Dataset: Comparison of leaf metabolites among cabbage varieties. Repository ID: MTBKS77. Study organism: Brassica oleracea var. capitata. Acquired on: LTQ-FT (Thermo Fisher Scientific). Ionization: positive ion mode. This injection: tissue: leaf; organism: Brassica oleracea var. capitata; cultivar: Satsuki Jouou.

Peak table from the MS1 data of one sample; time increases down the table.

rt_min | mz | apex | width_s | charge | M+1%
1.94 | 608.273 | 1.6e4 | 6 | - | -
1.94 | 834.409 | 1.5e4 | 6 | 1 | 49
1.94 | 311.988 | 1.5e4 | 8 | - | -
1.94 | 657.266 | 1.4e4 | 6 | - | -
1.94 | 1080.553 | 1.3e4 | 6 | - | -
1.94 | 265.949 | 1.2e4 | 6 | - | -
1.94 | 611.300 | 1.0e4 | 14 | - | -
1.94 | 312.000 | 8.1e3 | 9 | - | -
1.94 | 1118.760 | 6.9e3 | 6 | - | -
2.06 | 311.002 | 2.8e4 | 12 | - | -
2.14 | 267.951 | 3.2e4 | 5 | - | -
2.14 | 540.947 | 2.4e4 | 10 | - | -
2.14 | 834.911 | 1.5e4 | 10 | - | -
2.14 | 1080.554 | 1.3e4 | 12 | - | -
2.14 | 818.897 | 7.0e3 | 12 | 2 | 64
2.19 | 267.951 | 2.5e4 | 16 | - | -
2.22 | 609.230 | 7.3e3 | 25 | - | -
2.40 | 609.219 | 8.2e3 | 15 | - | -
2.40 | 611.278 | 7.4e3 | 6 | - | -
2.43 | 235.176 | 1.8e4 | 10 | - | -
2.48 | 1360.766 | 6.0e4 | 7 | 2 | 130
2.48 | 1118.726 | 6.0e4 | 10 | 1 | 69
2.48 | 641.272 | 4.0e4 | 7 | - | -
2.48 | 380.032 | 3.9e4 | 7 | 1 | 19
2.48 | 1123.649 | 3.7e4 | 12 | - | -
2.48 | 1114.556 | 3.1e4 | 12 | - | -
2.48 | 269.948 | 3.0e4 | 9 | - | -
2.48 | 1123.721 | 2.9e4 | 14 | - | -
2.48 | 834.410 | 2.7e4 | 9 | 2 | 92
2.48 | 309.986 | 2.2e4 | 7 | - | -
2.48 | 657.267 | 2.1e4 | 9 | - | -
2.48 | 1080.558 | 1.8e4 | 12 | - | -
2.48 | 608.275 | 1.5e4 | 7 | - | -
2.48 | 1217.520 | 1.5e4 | 14 | - | -
2.48 | 829.393 | 1.4e4 | 14 | 2 | 61
2.48 | 579.271 | 1.4e4 | 12 | - | -
2.48 | 1495.733 | 1.3e4 | 12 | - | -
2.48 | 378.028 | 1.2e4 | 14 | - | -
2.48 | 818.868 | 1.1e4 | 6 | - | -
2.48 | 1220.570 | 1.0e4 | 6 | - | -
2.48 | 1361.216 | 1.0e4 | 14 | 2 | 102
2.48 | 608.267 | 9.8e3 | 14 | - | -
2.48 | 1081.224 | 9.6e3 | 9 | - | -
2.48 | 1103.641 | 8.2e3 | 9 | - | -
2.48 | 1116.564 | 8.0e3 | 14 | - | -
2.48 | 1123.533 | 7.5e3 | 33 | 1 | 81
2.48 | 310.996 | 7.2e3 | 14 | - | -
2.48 | 1115.024 | 6.9e3 | 14 | - | -
2.52 | 235.183 | 2.0e4 | 9 | - | -
2.63 | 540.612 | 3.5e4 | 7 | - | -
2.63 | 380.032 | 2.0e4 | 14 | - | -
2.69 | 235.179 | 3.5e4 | 17 | - | -
2.76 | 540.613 | 3.3e4 | 8 | - | -
2.76 | 235.183 | 2.8e4 | 8 | - | -
2.81 | 1102.618 | 7.2e3 | 20 | - | -
2.90 | 236.184 | 2.0e4 | 8 | - | -
3.02 | 1114.555 | 3.2e4 | 11 | 2 | 126
3.02 | 269.948 | 1.8e4 | 15 | - | -
3.02 | 309.986 | 1.8e4 | 9 | - | -
3.02 | 534.937 | 1.7e4 | 9 | - | -
3.02 | 657.266 | 1.6e4 | 11 | - | -
3.02 | 1217.519 | 1.4e4 | 17 | 1 | 68
3.02 | 1253.536 | 7.0e3 | 19 | - | -
3.04 | 1118.725 | 5.8e4 | 9 | 1 | 67
3.04 | 625.277 | 5.8e4 | 9 | 1 | 27
3.04 | 235.179 | 5.0e4 | 26 | 1 | 12
3.04 | 1360.765 | 4.1e4 | 8 | 2 | 149
3.04 | 380.032 | 3.5e4 | 11 | - | -
3.04 | 641.272 | 2.8e4 | 6 | 1 | 20
3.04 | 834.410 | 2.6e4 | 6 | 2 | 105
3.04 | 579.271 | 2.1e4 | 6 | 1 | 34
3.04 | 570.326 | 2.0e4 | 10 | 2 | 69
3.04 | 269.948 | 1.5e4 | 12 | - | -
3.04 | 818.397 | 1.4e4 | 11 | 1 | 38
3.04 | 608.275 | 1.2e4 | 8 | - | -
3.04 | 267.953 | 1.1e4 | 10 | - | -
3.04 | 1080.222 | 9.6e3 | 13 | - | -
3.04 | 1080.890 | 9.6e3 | 21 | 3 | 117
3.04 | 1495.729 | 8.8e3 | 8 | - | -
3.04 | 640.288 | 7.9e3 | 10 | - | -
3.04 | 308.977 | 7.5e3 | 16 | - | -
3.04 | 822.413 | 7.3e3 | 13 | - | -
3.04 | 829.391 | 6.9e3 | 12 | 2 | 102
3.07 | 1123.719 | 1.9e4 | 48 | - | -
3.07 | 1115.023 | 8.5e3 | 12 | - | -
3.15 | 376.033 | 8.8e3 | 8 | - | -
3.25 | 235.183 | 2.6e4 | 7 | - | -
3.25 | 810.339 | 2.0e4 | 7 | 2 | 87
3.33 | 311.992 | 1.6e4 | 6 | - | -
3.33 | 818.898 | 8.6e3 | 14 | - | -
3.33 | 1102.618 | 8.0e3 | 30 | - | -
3.33 | 265.952 | 8.0e3 | 10 | - | -
3.33 | 378.025 | 7.6e3 | 6 | - | -
3.45 | 311.001 | 5.4e4 | 28 | - | -
3.45 | 609.269 | 5.2e4 | 47 | - | -
3.45 | 309.004 | 5.1e4 | 33 | - | -
3.45 | 236.184 | 3.5e4 | 17 | - | -
3.45 | 1081.221 | 9.4e3 | 9 | - | -
3.45 | 307.989 | 6.9e3 | 14 | - | -
3.51 | 810.340 | 1.1e4 | 12 | - | -
3.51 | 269.948 | 9.4e3 | 14 | - | -
3.69 | 1101.615 | 7.3e3 | 22 | - | -
3.72 | 376.038 | 4.7e4 | 14 | - | -
3.75 | 378.035 | 4.1e4 | 13 | - | -
3.75 | 267.951 | 1.7e4 | 19 | - | -
3.78 | 311.001 | 2.4e4 | 7 | - | -
3.93 | 235.176 | 2.1e4 | 6 | - | -
3.96 | 1360.765 | 4.2e4 | 6 | 2 | 136
3.96 | 834.409 | 3.1e4 | 6 | 2 | 93
3.96 | 1114.555 | 2.9e4 | 8 | 2 | 120
3.96 | 641.271 | 2.9e4 | 6 | - | -
3.96 | 1101.633 | 2.8e4 | 8 | 1 | 61
3.96 | 657.266 | 1.8e4 | 8 | - | -
3.96 | 309.986 | 1.8e4 | 8 | - | -
3.96 | 818.399 | 1.7e4 | 8 | - | -
3.96 | 579.271 | 1.5e4 | 8 | - | -
3.96 | 626.280 | 1.4e4 | 8 | - | -
3.96 | 269.948 | 1.4e4 | 16 | - | -
3.96 | 313.992 | 1.3e4 | 8 | - | -
3.96 | 1217.519 | 1.2e4 | 12 | - | -
3.96 | 1101.773 | 1.2e4 | 8 | - | -
3.96 | 1080.556 | 1.2e4 | 8 | - | -
3.96 | 1080.893 | 1.0e4 | 8 | - | -
3.96 | 829.392 | 8.5e3 | 10 | 2 | 81
3.96 | 308.978 | 8.3e3 | 8 | - | -
3.96 | 1220.570 | 7.8e3 | 12 | - | -
3.96 | 381.036 | 7.6e3 | 12 | - | -
3.96 | 1361.717 | 6.8e3 | 12 | - | -
3.96 | 1115.022 | 6.7e3 | 14 | - | -
3.98 | 1123.719 | 2.0e4 | 43 | 1 | 75
4.20 | 265.954 | 2.3e4 | 7 | - | -
4.22 | 376.039 | 4.7e4 | 8 | - | -
4.25 | 309.004 | 2.4e4 | 8 | - | -
4.33 | 235.179 | 2.7e4 | 9 | - | -
4.33 | 236.184 | 2.3e4 | 9 | - | -
4.38 | 380.032 | 1.4e4 | 27 | - | -
4.50 | 267.951 | 1.4e4 | 9 | - | -
4.54 | 236.184 | 2.0e4 | 11 | - | -
4.57 | 311.001 | 2.2e4 | 13 | - | -
4.57 | 265.954 | 1.3e4 | 8 | - | -
4.62 | 311.995 | 5.8e4 | 18 | 1 | 19
4.70 | 309.005 | 2.0e4 | 13 | - | -
4.80 | 378.035 | 4.6e4 | 38 | - | -
4.80 | 311.001 | 3.9e4 | 15 | - | -
4.80 | 380.032 | 1.5e4 | 14 | - | -
4.88 | 810.439 | 5.8e4 | 8 | 2 | 92
4.88 | 810.338 | 5.2e4 | 5 | 2 | 80
4.88 | 1360.770 | 5.0e4 | 6 | 2 | 146
4.88 | 641.273 | 3.2e4 | 6 | - | -
4.88 | 834.413 | 2.9e4 | 5 | 2 | 92
4.88 | 1114.558 | 2.9e4 | 8 | 2 | 127
4.88 | 311.998 | 2.4e4 | 6 | - | -
4.88 | 1102.636 | 1.9e4 | 9 | - | -
4.88 | 1080.558 | 1.3e4 | 8 | 3 | 98
4.88 | 1120.734 | 1.3e4 | 8 | - | -
4.88 | 811.878 | 1.1e4 | 8 | - | -
4.88 | 611.301 | 8.3e3 | 8 | - | -
4.88 | 810.982 | 7.8e3 | 12 | - | -
4.91 | 307.998 | 5.0e4 | 28 | - | -
4.91 | 313.992 | 1.8e4 | 8 | - | -
4.91 | 269.948 | 1.7e4 | 8 | - | -
4.91 | 570.327 | 1.6e4 | 14 | - | -
4.91 | 309.986 | 1.5e4 | 5 | - | -
4.91 | 579.272 | 1.2e4 | 10 | - | -
4.91 | 818.398 | 1.1e4 | 10 | - | -
4.91 | 376.043 | 1.1e4 | 14 | - | -
4.93 | 235.179 | 3.4e4 | 17 | - | -
4.93 | 1101.617 | 1.3e4 | 33 | - | -
5.11 | 311.999 | 1.2e4 | 8 | - | -
5.11 | 611.279 | 9.3e3 | 10 | - | -
5.19 | 235.183 | 4.9e4 | 7 | - | -
5.19 | 1360.765 | 4.5e4 | 12 | - | -
5.19 | 1114.556 | 4.0e4 | 12 | 2 | 113
5.19 | 570.327 | 2.4e4 | 10 | - | -
5.19 | 657.267 | 2.3e4 | 12 | - | -
5.19 | 579.271 | 2.2e4 | 13 | 1 | 52
5.19 | 1102.637 | 2.1e4 | 13 | 1 | 24
5.19 | 309.986 | 2.0e4 | 6 | - | -
5.19 | 626.346 | 1.6e4 | 13 | - | -
5.19 | 534.938 | 1.6e4 | 15 | - | -
5.19 | 810.477 | 1.6e4 | 15 | 2 | 72
5.19 | 609.220 | 1.5e4 | 15 | - | -
5.19 | 1217.520 | 1.2e4 | 20 | 1 | 84
5.19 | 829.894 | 1.1e4 | 27 | - | -
5.19 | 810.303 | 1.1e4 | 9 | 2 | 101
5.19 | 843.457 | 1.0e4 | 48 | - | -
5.19 | 818.437 | 9.1e3 | 13 | - | -
5.19 | 1102.557 | 9.0e3 | 9 | - | -
5.19 | 812.922 | 9.0e3 | 13 | - | -
5.19 | 381.036 | 8.2e3 | 12 | - | -
5.19 | 222.948 | 7.0e3 | 7 | - | -
5.23 | 377.042 | 2.5e4 | 17 | 1 | 30
5.23 | 1123.719 | 1.9e4 | 70 | - | -
5.26 | 810.456 | 4.0e4 | 10 | 2 | 85
5.26 | 834.410 | 3.0e4 | 10 | 2 | 80
5.26 | 810.327 | 1.9e4 | 10 | - | -
5.26 | 309.986 | 1.5e4 | 5 | - | -
5.26 | 1080.223 | 9.4e3 | 13 | 3 | 150
5.26 | 235.173 | 7.6e3 | 15 | - | -
5.26 | 1217.470 | 6.9e3 | 13 | 1 | 72
